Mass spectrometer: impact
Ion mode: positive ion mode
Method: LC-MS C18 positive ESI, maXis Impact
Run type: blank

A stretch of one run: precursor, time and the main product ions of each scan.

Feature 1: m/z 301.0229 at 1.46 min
         m/z    intensité
    186.0948        10000
    221.0635         6572
    185.0875         3716
    108.0727         1886
    187.0964         1373
    204.0365         1210
    223.0612         1104
    219.0477          997
    107.0655          969
    206.0362          518

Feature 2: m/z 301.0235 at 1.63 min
         m/z    intensité
    186.0938        10000
    221.0616         4734
    185.0874         4565
    108.0726         1862
    223.0595         1165
    222.0665         1127
    107.0642         1019
    204.0375          984
    219.0485          926
    220.0526          669
    187.0978          627
    169.0677          423
    159.0839          333
    205.0378          329

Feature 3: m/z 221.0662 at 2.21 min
         m/z    intensité
    186.0938        10000
    185.0859         8027
    108.0733         5977
    107.0653         2568
    221.0622         2258
    169.0688          963
    159.0832          559
    160.0894          461
    146.0789          435
    187.0937          381

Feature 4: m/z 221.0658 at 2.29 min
         m/z    intensité
    186.0943        10000
    185.0866         9888
    108.0739         9058
    107.0659         2983
    221.0624         2439
    187.0981          898
    169.0663          830
    109.0784          573
    159.0838          548
    170.0745          534
    168.0597          374
     81.0652          353
    160.0893          315
    131.0085          250

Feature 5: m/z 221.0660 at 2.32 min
         m/z    intensité
    186.0945        10000
    185.0861         8872
    108.0733         7593
    107.0657         2981
    221.0632         2576
    187.0998          895
    109.0770          693
    159.0858          622
    169.0676          499
     79.0361          361
    146.0771          331
    170.0742          246

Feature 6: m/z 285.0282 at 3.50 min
         m/z    intensité
    108.0496        10000
    156.0160         9116
     92.0552         6196
    130.0214         1172
    110.0648         1129
    109.0535          464
    120.0606          418
    157.0193          414
     93.0586          309
    158.0124          245
     65.0458          233

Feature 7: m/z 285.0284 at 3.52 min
         m/z    intensité
    108.0498        10000
    156.0160         8486
     92.0551         7197
    110.0655         1217
    130.0215         1096
    120.0598          529
     93.0581          526
    157.0200          430
    109.0535          372
    132.0180          331
    158.0142          326
     65.0458          273
     80.0571          213

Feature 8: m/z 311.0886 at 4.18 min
         m/z    intensité
    156.0817        10000
    156.0161         3816
    108.0496         3635
     92.0553         2095
    311.0843         2045
    245.1073         1126
    154.0660          910
    155.0731          818
    218.0270          771
    173.0630          664
    157.0841          566
    230.0846          462
    127.0550          331
    141.0583          264

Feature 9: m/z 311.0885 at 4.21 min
         m/z    intensité
    156.0817        10000
    108.0498         3945
    156.0160         3748
     92.0551         2340
    311.0841         1444
    245.1074         1016
    154.0658          968
    155.0734          780
    173.0630          759
    218.0274          633
    157.0839          555
    230.0833          412
    127.0552          367
    110.0655          353

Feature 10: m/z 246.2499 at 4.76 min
         m/z    intensité
    228.2379        10000
     88.0812         6259
    102.0971         4428
    106.0920         3887
     70.0691         2371

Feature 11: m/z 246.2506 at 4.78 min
         m/z    intensité
    246.2467        10000
    228.2384         1862
     88.0824         1067
    106.0927          978
    202.2204          576
     70.0721          421
    229.2327          250
    101.9552          244

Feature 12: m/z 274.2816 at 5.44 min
         m/z    intensité
    274.2779        10000
    256.2670         2010
    106.0916         1037
     88.0816          917
    230.2521          427
    102.0974          365
     70.0718          277
    257.2725          263
    212.2421          118
    231.2557           65
    256.2200           63

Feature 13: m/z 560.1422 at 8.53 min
         m/z    intensité
    225.0638        10000
    358.0707         7709
    224.0703         7493
    299.0664         5413
    227.0426         5376
    357.0668         5376
    223.0677         4732
    359.0713         4732
    301.0677         4553
    356.0748         4409
    287.0107         3728
    226.0487         3584
    288.0062         3442
    302.0622         3442

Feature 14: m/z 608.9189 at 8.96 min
         m/z    intensité
     87.0496        10000
    588.3831         2605
    117.0969         2437
    175.1397         2354
    589.3831         2354
    588.8967         2325

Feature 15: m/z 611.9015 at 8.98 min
         m/z    intensité
    611.8956        10000
     87.0493         2813
    609.3397         2801
    588.3878         1303
    610.3333          913
    588.8917          839

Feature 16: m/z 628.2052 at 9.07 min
         m/z    intensité
    355.0726        10000
    223.0676         5625
    299.0652         5439
    285.0131         3552
    356.0738         3499
    225.0481         2688
    359.0314         2507
    371.1041         2262
    357.0716         1709
    300.0654         1406
    224.0684         1205
    281.0547         1067
    286.0132         1056
    429.0903          952

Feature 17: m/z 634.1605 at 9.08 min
         m/z    intensité
    634.1522        10000
    357.0724         6243
    358.0723         5718
    356.0759         4598
    299.0653         3518
    223.0683         3419
    300.0661         3339
    301.0643         3148
    355.0736         2458
    225.0654         2454
    287.0105         2405
    302.0664         2370
    224.0677         2312
    286.0137         2178

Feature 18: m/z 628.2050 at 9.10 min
         m/z    intensité
    355.0724        10000
    299.0650         7075
    223.0674         5796
    285.0126         4751
    356.0735         3857
    225.0470         2798
    359.0315         2595
    371.1034         2054
    357.0711         1949
    300.0666         1472
    429.0919         1317
    224.0687         1226
    281.0545         1200
    297.0868          983

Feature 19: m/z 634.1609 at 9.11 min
         m/z    intensité
    634.1548        10000
    357.0729         7269
    356.0752         4889
    358.0710         4156
     87.0503         3958
    224.0671         3756
    225.0674         2898
    223.0705         2839
    301.0631         2708
    285.0172         2521
    300.0656         2509
    355.0745         2378
    359.0687         2285
    299.0608         1942

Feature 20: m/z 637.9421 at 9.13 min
         m/z    intensité
     87.0502        10000
    635.1476         3311
    636.1513         2898
    203.1299         2532
    175.1375         1979
     88.0535         1720
    145.0925         1543
    617.4065         1378
    634.1571         1213
    417.2427         1166
    505.3398         1036
    117.0964          966

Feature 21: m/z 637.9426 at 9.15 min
         m/z    intensité
     87.0505        10000
    635.1461         6553
    636.1489         2805
    203.1297         2104
    617.4064         1836
    233.1800         1537
    117.0955         1522
    637.9442         1403
    417.2487         1328
    635.3987         1239
    533.3328         1209
     99.0858         1194
    617.9066         1194

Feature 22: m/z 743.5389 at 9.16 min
         m/z    intensité
    447.2967        10000
    467.3149         8105
    505.3342         8057
    737.5030         7827
    117.0965         7729
    157.1275         7476
    563.3846         6362
    233.1782         6211
    389.2582         6113
    621.4225         5581
    679.4655         5381
    175.1380         4949
    409.2739         4900
    137.1110         4092

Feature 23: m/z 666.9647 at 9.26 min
         m/z    intensité
     87.0504        10000
    646.4359         2472
    261.1686         2280
    203.1310         2217
    389.2510         1643
    409.2693         1578
    534.3298         1562
    157.1259         1499
    554.3731         1483
     88.0534         1404
    438.7891         1323
    496.8307         1307
    319.2138         1244
    145.0903         1228

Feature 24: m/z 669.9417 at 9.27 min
         m/z    intensité
    669.9335        10000
     87.0496         1905
    203.1302          795
    646.4366          581
    200.1263          549
    175.1384          504
    184.8899          492
    646.9310          472
    647.4348          432
    617.4103          416
    157.1281          395
    117.0949          359
    666.4656          355
    261.1756          343

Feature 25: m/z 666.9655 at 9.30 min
         m/z    intensité
     87.0503        10000
    203.1321         2634
    117.0967         2017
    646.4302         1708
    261.1739         1448
     99.0862         1317
    447.2917         1282
    409.2675         1246
     88.0527         1234
    233.1718         1151
    359.2043         1115
    563.3682         1068
    417.2449         1032
    157.1247          961

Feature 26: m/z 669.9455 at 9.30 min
         m/z    intensité
     87.0500        10000
    646.4385         3892
    175.1395         3456
    117.0960         3142
    255.1607         3107
    284.8192         1868
    475.2873         1745
    646.9313         1658

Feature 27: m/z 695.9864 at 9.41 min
         m/z    intensité
     87.0501        10000
    117.0954         3567
    175.1376         3435
    145.0905         2104
    203.1342         1788
     99.0863         1375
    675.9528         1353
    115.0820         1276
    108.0904         1178
    233.1758         1145
    693.4540         1123
    409.2720         1080
    417.2544         1014
     88.0526         1003

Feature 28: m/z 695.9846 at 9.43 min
         m/z    intensité
     87.0500        10000
    233.1729         1589
    175.1371         1472
    675.9481         1447
    417.2566         1438
    203.1322         1337
    261.1721         1254
    525.3573         1254
    675.4471         1228
    157.1298         1177
    200.1245         1085
     99.0858         1068
    117.0924          992
    190.9083          992

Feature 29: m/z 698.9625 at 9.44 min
         m/z    intensité
    698.9532        10000
    696.4718         1843
     87.0494         1803
    695.9715         1655
    696.2202         1064
    695.4773          820
    675.4528          618
    203.1331          571
    695.7265          531
    696.9849          475
    696.7285          467
     88.0544          435
    417.2496          429
    117.0961          412

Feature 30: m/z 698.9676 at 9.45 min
         m/z    intensité
     87.0504        10000
    675.4446         6471
    696.2184         6448
    695.9708         5762
    696.4694         3794
    696.7218         3613
    117.0955         3230
    203.1328         2233
    695.7274         2125
    175.1373         1789
    233.1785         1464
    591.3741         1333
    341.1917         1320
    675.9612         1297
